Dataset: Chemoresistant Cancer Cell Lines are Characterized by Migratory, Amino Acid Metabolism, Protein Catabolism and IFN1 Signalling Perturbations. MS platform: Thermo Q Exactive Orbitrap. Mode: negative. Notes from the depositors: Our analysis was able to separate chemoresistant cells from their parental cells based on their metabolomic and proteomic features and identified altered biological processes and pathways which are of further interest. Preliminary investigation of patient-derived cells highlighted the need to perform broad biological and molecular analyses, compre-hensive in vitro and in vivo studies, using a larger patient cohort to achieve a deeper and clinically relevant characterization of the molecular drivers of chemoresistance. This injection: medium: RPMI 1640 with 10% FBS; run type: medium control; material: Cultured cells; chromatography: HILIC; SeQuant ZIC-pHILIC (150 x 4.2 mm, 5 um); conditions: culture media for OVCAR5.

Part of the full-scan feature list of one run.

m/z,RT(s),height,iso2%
145.028,955,3.2e5,-
162.960,955,3.2e5,-
315.731,955,3.2e5,-
219.175,955,2.4e5,-
489.302,956,1.6e6,-
451.328,956,1.1e6,-
282.706,956,9.0e5,-
132.857,956,6.6e5,-
715.471,956,6.6e5,-
116.934,956,6.5e5,-
188.939,956,4.4e5,-
179.056,956,3.8e5,-
162.847,956,3.8e5,-
172.958,956,3.4e5,-
131.090,956,2.9e5,-
156.943,956,2.8e5,-
184.968,956,2.8e5,-
171.102,956,2.0e5,-
229.790,957,6.7e5,-
212.800,957,5.3e5,-
677.496,957,3.7e5,-
137.954,957,3.0e5,-
95.980,957,2.4e5,-
113.024,957,2.3e5,-
226.799,957,2.3e5,-
214.798,958,7.1e5,-
132.859,958,5.2e5,-
166.015,958,3.1e5,-
122.025,958,2.1e5,-
238.756,959,2.1e6,-
332.659,959,1.5e6,-
334.657,959,9.0e5,-
134.882,959,8.0e5,-
132.884,959,6.9e5,-
328.664,959,6.2e5,-
145.069,959,5.9e5,-
216.795,959,4.8e5,-
134.850,959,4.7e5,-
134.845,959,4.2e5,-
376.609,959,3.9e5,-
158.944,959,2.8e5,-
330.662,960,1.2e6,-
336.655,960,4.8e5,-
293.175,960,4.4e5,-
378.607,960,2.7e5,-
401.068,960,2.6e5,-
118.951,961,1.1e6,-
136.962,961,6.3e5,-
176.893,961,5.6e5,-
401.663,961,2.0e6,-
301.767,961,8.8e5,-
318.724,961,8.1e5,-
144.066,961,3.2e5,-
303.765,962,1.3e6,-
96.959,962,9.9e5,-
114.936,962,9.8e5,-
89.021,962,3.2e5,-
706.811,965,1.8e6,-
987.275,965,1.2e6,-
432.855,965,1.1e6,-
180.952,965,8.0e5,-
198.917,965,7.3e5,-
793.797,965,6.2e5,-
414.887,965,4.4e5,-
650.765,965,4.1e5,-
96.975,966,1.5e6,-
194.976,966,1.4e6,-
96.957,966,1.2e6,-
454.811,966,1.1e6,-
194.911,966,1.1e6,-
1085.247,966,7.3e5,-
176.961,966,3.5e5,-
452.814,967,2.2e6,-
550.790,967,1.7e6,-
552.787,967,9.4e5,-
804.787,967,8.9e5,-
554.785,967,7.4e5,-
1036.259,967,6.5e5,-
902.762,967,6.1e5,-
456.809,967,6.0e5,-
356.842,967,5.7e5,-
358.832,967,4.6e5,-
648.767,967,4.2e5,-
140.976,967,3.9e5,-
86.981,967,2.9e5,-
99.761,967,2.4e5,-
938.285,968,2.0e6,-
742.332,968,1.9e6,-
978.760,968,1.2e6,-
187.001,968,8.8e5,-
352.889,968,6.7e5,-
218.828,968,6.4e5,-
686.834,968,6.2e5,-
308.057,968,5.4e5,-
221.811,968,5.2e5,-
624.800,968,5.2e5,-
285.798,968,4.9e5,-
158.851,968,4.3e5,-
514.822,968,4.0e5,-
526.824,968,3.2e5,-
97.726,968,2.5e5,-
880.783,969,2.1e6,-
292.957,969,1.6e6,-
134.943,969,1.6e6,-
243.027,969,1.6e6,-
292.868,969,9.4e5,-
399.665,969,8.0e5,-
292.967,969,7.3e5,-
1134.236,969,6.5e5,-
904.729,969,5.2e5,-
891.777,969,4.0e5,-
403.661,970,2.0e6,-
96.978,970,1.6e6,-
236.902,970,1.3e6,-
405.658,970,1.2e6,-
693.343,970,7.4e5,-
292.986,971,7.0e5,-
842.786,971,6.4e5,-
221.789,971,5.0e5,-
92.067,971,3.1e5,-
258.866,971,4.4e5,-
284.267,972,4.7e5,-
160.849,972,3.6e5,-
354.844,973,1.3e6,-
305.763,973,8.6e5,-
145.055,973,7.8e5,-
124.905,973,3.4e5,-
142.975,973,3.0e5,-
96.981,974,2.0e6,-
194.981,974,1.6e6,-
256.868,974,8.8e5,-
194.909,974,5.7e5,-
145.061,974,4.5e5,-
274.715,975,6.1e5,-
222.804,975,4.3e5,-
549.304,976,3.4e5,-
212.845,976,2.9e5,-
499.045,978,1.5e6,-
532.946,978,1.3e6,-
728.900,978,5.6e5,-
456.952,978,4.0e5,-
101.024,978,3.2e5,-
401.068,979,2.2e6,-
630.922,979,8.0e5,-
145.014,979,6.4e5,-
194.976,979,6.2e5,-
826.876,979,5.6e5,-
187.097,979,3.8e5,-
145.071,979,3.2e5,-
171.066,979,2.9e5,-
173.009,980,9.4e5,-
120.012,981,8.9e5,-
176.894,981,4.4e5,-
151.984,981,4.4e5,-
554.929,981,4.0e5,-
308.098,981,2.3e5,-
223.810,982,2.9e5,-
130.051,982,2.8e5,-
178.890,982,2.4e5,-
128.071,982,1.9e5,-
358.975,983,5.4e5,-
103.003,984,5.2e5,-
224.802,984,4.7e5,-
292.750,984,2.4e5,-
253.217,984,2.1e5,-
260.998,985,4.9e5,-
178.900,985,4.3e5,-
407.656,985,2.9e5,-
247.030,986,4.2e5,-
189.004,986,3.5e5,-
152.927,986,3.3e5,-
315.731,986,2.8e5,-
176.902,987,6.8e5,-
219.175,987,2.8e5,-
134.884,988,5.3e5,-
132.885,988,4.3e5,-
205.867,988,2.1e5,-
132.878,989,4.0e5,-
313.733,990,3.3e5,-
119.035,990,2.3e5,-
114.056,991,3.6e5,-
123.898,991,2.9e5,-
134.850,991,3.1e5,-
294.082,991,2.8e5,-
96.982,991,2.6e5,-
293.770,991,2.3e5,-
144.066,991,2.0e5,-
126.056,991,1.9e5,-
319.699,992,2.7e5,-
134.844,992,2.3e5,-
115.003,993,1.3e6,-
804.787,994,3.7e5,-
328.967,994,2.5e5,-
230.991,995,1.0e6,-
230.912,995,6.9e5,-
232.910,995,4.8e5,-
159.066,995,2.3e5,-
630.817,996,6.1e5,-
632.781,996,3.4e5,-
258.866,996,1.9e5,-
